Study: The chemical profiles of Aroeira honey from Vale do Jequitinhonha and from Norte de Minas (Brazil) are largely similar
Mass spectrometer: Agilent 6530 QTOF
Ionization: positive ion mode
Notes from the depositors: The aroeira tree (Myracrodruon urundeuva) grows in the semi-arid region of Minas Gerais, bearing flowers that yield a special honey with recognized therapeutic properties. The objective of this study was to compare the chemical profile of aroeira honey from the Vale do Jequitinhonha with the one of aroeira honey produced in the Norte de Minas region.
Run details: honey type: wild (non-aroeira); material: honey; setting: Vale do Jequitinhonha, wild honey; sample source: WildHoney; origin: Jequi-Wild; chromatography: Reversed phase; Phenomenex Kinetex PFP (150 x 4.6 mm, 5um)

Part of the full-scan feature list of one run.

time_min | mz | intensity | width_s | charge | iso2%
7.27 | 116.932 | 1.8e3 | 8 | - | -
7.27 | 192.105 | 1.3e3 | 4 | - | -
7.27 | 341.085 | 1.1e3 | 3 | - | -
7.27 | 441.294 | 9.7e2 | 9 | - | -
7.27 | 180.088 | 3.4e3 | 3 | - | -
7.27 | 175.920 | 1.2e3 | 8 | - | -
7.27 | 192.101 | 1.1e3 | 5 | - | -
7.28 | 114.951 | 1.1e3 | 3 | - | -
7.28 | 428.180 | 1.0e3 | 6 | - | -
7.29 | 200.092 | 2.6e3 | 5 | - | -
7.29 | 266.105 | 2.0e3 | 5 | - | -
7.29 | 441.802 | 1.2e3 | 23 | - | -
7.29 | 174.992 | 1.1e3 | 30 | - | -
7.29 | 351.079 | 1.1e3 | 3 | - | -
7.30 | 353.124 | 1.8e3 | 9 | - | -
7.30 | 359.130 | 1.2e3 | 13 | - | -
7.30 | 107.050 | 1.1e3 | 6 | - | -
7.31 | 227.127 | 3.6e3 | 8 | - | -
7.31 | 222.074 | 1.7e3 | 5 | - | -
7.31 | 207.032 | 1.7e3 | 7 | - | -
7.31 | 352.139 | 1.4e3 | 3 | - | -
7.31 | 137.063 | 1.3e3 | 8 | - | -
7.31 | 359.134 | 1.3e3 | 8 | - | -
7.31 | 156.138 | 1.2e3 | 2 | - | -
7.31 | 243.942 | 1.0e3 | 20 | - | -
7.32 | 208.132 | 1.7e3 | 5 | - | -
7.32 | 399.146 | 1.1e3 | 5 | - | -
7.32 | 101.040 | 3.0e3 | 4 | - | -
7.32 | 117.058 | 2.6e3 | 4 | - | -
7.32 | 111.061 | 2.4e3 | 4 | - | -
7.32 | 208.135 | 2.0e3 | 6 | - | -
7.32 | 412.161 | 1.9e3 | 24 | - | -
7.32 | 228.040 | 1.3e3 | 3 | - | -
7.32 | 265.024 | 1.2e3 | 15 | - | -
7.33 | 167.050 | 3.8e3 | 4 | - | -
7.33 | 382.147 | 1.7e3 | 16 | - | -
7.33 | 123.099 | 1.4e3 | 7 | - | -
7.33 | 126.948 | 1.1e3 | 15 | - | -
7.33 | 354.123 | 9.5e2 | 7 | - | -
7.34 | 109.046 | 3.6e3 | 4 | - | -
7.34 | 398.145 | 3.2e3 | 9 | - | -
7.34 | 223.134 | 3.0e3 | 5 | - | -
7.34 | 123.060 | 2.1e3 | 4 | - | -
7.34 | 241.144 | 1.7e3 | 2 | - | -
7.34 | 139.112 | 1.1e3 | 3 | - | -
7.34 | 325.088 | 9.6e2 | 4 | - | -
7.35 | 128.953 | 2.1e3 | 11 | - | -
7.36 | 135.082 | 1.9e3 | 6 | - | -
7.36 | 185.112 | 1.4e3 | 21 | - | -
7.36 | 351.076 | 1.2e3 | 4 | - | -
7.36 | 484.259 | 1.0e3 | 3 | - | -
7.37 | 128.144 | 3.3e3 | 24 | - | -
7.37 | 255.270 | 1.0e3 | 3 | - | -
7.39 | 107.073 | 1.9e3 | 26 | - | -
7.39 | 467.203 | 1.4e3 | 5 | - | -
7.39 | 245.079 | 1.1e3 | 3 | - | -
7.40 | 351.081 | 1.1e3 | 5 | - | -
7.41 | 126.968 | 1.3e3 | 25 | - | -
7.41 | 362.125 | 1.2e3 | 11 | - | -
7.41 | 236.092 | 1.1e3 | 16 | - | -
7.41 | 140.957 | 9.8e2 | 7 | - | -
7.42 | 428.181 | 3.0e3 | 4 | 1 | -
7.42 | 269.114 | 1.7e3 | 5 | - | -
7.42 | 382.143 | 1.5e3 | 4 | 1 | -
7.42 | 305.116 | 1.1e3 | 4 | - | -
7.43 | 335.125 | 1.8e3 | 4 | - | -
7.43 | 310.090 | 1.6e3 | 4 | - | -
7.43 | 306.132 | 1.2e3 | 7 | - | -
7.43 | 280.081 | 1.0e3 | 8 | - | -
7.43 | 258.172 | 1.9e3 | 8 | - | -
7.44 | 154.050 | 1.6e3 | 4 | - | -
7.44 | 335.122 | 1.3e3 | 5 | - | -
7.45 | 159.068 | 1.3e3 | 4 | - | -
7.46 | 176.108 | 3.2e3 | 4 | 1 | -
7.46 | 216.103 | 2.7e3 | 4 | - | -
7.46 | 227.127 | 2.7e3 | 4 | - | -
7.46 | 158.062 | 1.8e3 | 5 | - | -
7.46 | 185.110 | 1.6e3 | 5 | - | -
7.46 | 284.093 | 1.4e3 | 3 | - | -
7.46 | 216.977 | 1.3e3 | 7 | - | -
7.46 | 154.972 | 1.2e3 | 4 | - | -
7.46 | 364.139 | 1.1e3 | 4 | - | -
7.46 | 395.182 | 1.0e3 | 3 | - | -
7.46 | 130.087 | 9.8e2 | 15 | - | -
7.47 | 265.023 | 1.7e3 | 4 | - | -
7.47 | 219.049 | 1.2e3 | 17 | - | -
7.48 | 288.124 | 1.9e3 | 4 | - | -
7.49 | 109.944 | 2.9e3 | 2 | - | -
7.49 | 122.967 | 1.6e3 | 6 | - | -
7.49 | 177.164 | 9.6e2 | 3 | - | -
7.49 | 315.158 | 3.7e3 | 5 | - | -
7.49 | 579.292 | 2.7e3 | 3 | - | -
7.49 | 245.079 | 2.3e3 | 7 | - | -
7.49 | 204.982 | 1.5e3 | 3 | - | -
7.49 | 223.096 | 1.3e3 | 8 | - | -
7.49 | 121.098 | 1.0e3 | 4 | - | -
7.49 | 119.085 | 9.9e2 | 9 | - | -
7.50 | 279.160 | 2.4e3 | 11 | - | -
7.50 | 258.170 | 1.9e3 | 8 | - | -
7.50 | 109.102 | 1.5e3 | 4 | - | -
